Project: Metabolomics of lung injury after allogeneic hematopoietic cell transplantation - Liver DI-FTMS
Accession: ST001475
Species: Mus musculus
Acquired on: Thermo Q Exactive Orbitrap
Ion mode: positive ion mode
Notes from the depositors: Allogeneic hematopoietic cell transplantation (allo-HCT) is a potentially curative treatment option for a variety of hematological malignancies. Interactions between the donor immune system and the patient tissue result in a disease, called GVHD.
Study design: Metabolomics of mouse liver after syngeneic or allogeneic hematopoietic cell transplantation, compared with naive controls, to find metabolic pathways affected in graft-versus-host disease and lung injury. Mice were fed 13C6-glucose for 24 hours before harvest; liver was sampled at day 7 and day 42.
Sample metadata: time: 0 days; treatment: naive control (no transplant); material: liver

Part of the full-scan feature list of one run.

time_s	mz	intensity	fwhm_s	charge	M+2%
58	900.881	2.2e6	22	-	-
63	920.877	1.6e6	86	-	-
63	824.752	5.5e5	344	-	-
68	797.637	7.7e5	32	-	-
68	429.373	4.7e5	22	-	-
79	832.565	5.9e5	151	-	-
79	742.531	4.1e5	48	-	-
85	891.851	1.1e7	86	-	-
85	832.585	3.2e6	48	-	-
85	896.770	3.2e6	108	-	-
85	841.624	1.0e6	38	-	-
90	900.882	2.3e6	70	-	-
101	826.654	5.4e5	54	-	-
101	825.651	5.0e5	75	-	-
106	775.634	8.9e5	113	-	-
106	798.641	7.6e5	177	-	-
106	794.552	5.1e5	48	-	-
106	807.562	5.1e5	75	-	-
111	823.757	5.7e5	32	-	-
122	797.637	7.8e5	54	-	-
128	703.626	4.6e5	118	-	-
133	927.901	4.5e5	70	-	-
133	615.557	4.3e5	54	-	-
138	880.807	1.3e7	145	-	-
138	849.773	4.2e6	118	-	-
138	846.754	3.1e6	27	-	-
138	376.259	5.2e5	134	-	-
144	920.877	1.5e6	32	-	-
144	796.633	1.1e6	48	-	-
144	837.804	6.1e5	91	1	-
149	808.565	4.6e5	70	-	-
149	642.585	4.5e5	59	-	-
154	928.832	6.7e5	38	-	-
154	902.829	4.9e5	70	-	-
154	833.568	4.6e5	38	-	-
160	891.851	1.0e7	97	-	-
160	900.882	2.2e6	32	-	-
160	796.585	4.6e5	65	-	-
165	782.569	1.3e7	344	1	-
165	832.585	3.3e6	129	-	-
